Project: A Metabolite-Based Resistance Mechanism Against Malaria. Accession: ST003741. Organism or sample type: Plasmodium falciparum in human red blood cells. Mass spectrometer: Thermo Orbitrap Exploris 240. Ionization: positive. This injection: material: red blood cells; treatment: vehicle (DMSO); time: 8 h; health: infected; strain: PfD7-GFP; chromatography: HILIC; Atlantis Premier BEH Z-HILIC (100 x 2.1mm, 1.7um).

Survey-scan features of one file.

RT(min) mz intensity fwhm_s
6.48 170.0921 6.9e4 10
6.50 203.1387 7.6e4 14
6.51 184.9852 3.1e5 19
6.51 240.1802 8.9e4 28
6.55 146.0922 1.3e5 3
6.56 186.1122 2.1e5 11
6.58 114.0660 2.5e5 25
6.58 115.0864 8.9e4 21
6.59 83.0602 1.9e5 9
6.64 374.3008 7.6e4 37
6.67 194.1172 3.5e5 9
6.68 202.0529 5.5e5 3
6.68 130.1588 2.4e5 12
6.70 72.0806 4.6e5 6
6.70 375.3211 6.5e4 27
6.71 130.0860 5.2e5 3
6.71 242.1515 8.2e4 41
6.73 194.1173 3.2e5 13
6.75 146.1650 4.8e5 8
6.75 168.0686 1.7e5 38
6.75 189.9874 1.2e5 8
6.75 212.1060 8.6e4 12
6.75 205.9613 5.9e4 8
6.76 278.1165 1.7e5 9
6.76 341.0117 7.2e4 7
6.78 86.0962 1.5e5 106
6.78 174.0135 1.2e5 8
6.78 148.0966 9.1e4 12
6.78 346.1967 6.7e4 7
6.79 185.9831 1.7e5 56
6.81 161.0999 3.5e5 5
6.82 240.0088 4.7e5 7
6.82 203.0563 3.6e5 11
6.82 224.0349 2.7e5 10
6.82 246.0903 1.8e5 11
6.82 276.1550 9.5e4 18
6.82 190.9791 6.0e4 67
6.84 331.1317 1.4e5 9
6.87 185.9831 2.0e5 38
6.87 263.0083 6.9e4 9
6.88 220.0110 8.2e4 13
6.88 334.0816 7.4e4 8
6.88 405.1550 7.2e4 6
6.88 417.1550 6.7e4 7
6.90 76.0940 4.9e5 12
6.90 101.0595 2.7e5 5
6.90 79.0210 2.3e5 12
6.90 160.0990 1.5e5 4
6.90 733.2544 1.2e5 13
6.90 190.0237 9.5e4 8
6.90 588.2113 9.3e4 15
6.90 122.0994 9.2e4 11
6.90 325.0663 6.2e4 6
6.90 328.1385 5.9e4 17
6.91 100.0755 1.8e5 9
6.91 119.0831 7.9e4 12
6.91 303.0844 5.9e4 12
6.93 84.0806 4.8e5 12
6.93 174.0498 2.3e5 7
6.93 410.2255 2.0e5 6
6.93 70.0650 9.8e4 14
6.93 152.0679 9.2e4 6
6.94 230.1132 1.0e5 11
6.94 745.2542 1.0e5 13
6.96 194.1383 3.2e5 11
6.96 121.0871 3.1e5 3
6.96 204.1337 1.2e5 11
6.98 84.0806 2.7e5 5
6.98 203.0813 5.9e4 12
6.99 88.0755 2.9e5 30
6.99 175.1438 2.5e5 6
6.99 114.0660 2.3e5 4
6.99 244.1110 1.3e5 15
6.99 218.1496 1.3e5 17
6.99 160.0918 7.5e4 5
7.01 225.1206 8.6e4 7
7.02 194.1384 3.9e5 5
7.02 162.1122 2.8e5 7
7.02 130.1588 2.4e5 14
7.02 221.0918 1.4e5 12
7.02 185.1282 8.6e4 6
7.04 114.0660 2.6e5 17
7.04 204.1361 1.0e5 6
7.04 241.1624 7.1e4 37
7.04 241.0945 6.1e4 6
7.05 175.1438 2.9e5 6
7.08 79.0210 2.3e5 7
7.10 194.1172 2.3e5 6
7.10 237.0867 1.6e5 12
7.11 585.3176 1.9e5 19
7.11 170.9695 1.4e5 6
7.11 71.0684 1.2e5 9
7.11 146.0809 9.4e4 12
7.13 116.0679 3.7e5 6
7.13 118.0746 1.8e5 9
7.13 117.0674 1.7e5 7
7.13 158.0921 1.6e5 7
7.13 200.1278 1.2e5 14
7.13 117.0764 8.9e4 6
7.13 309.0351 6.0e4 6
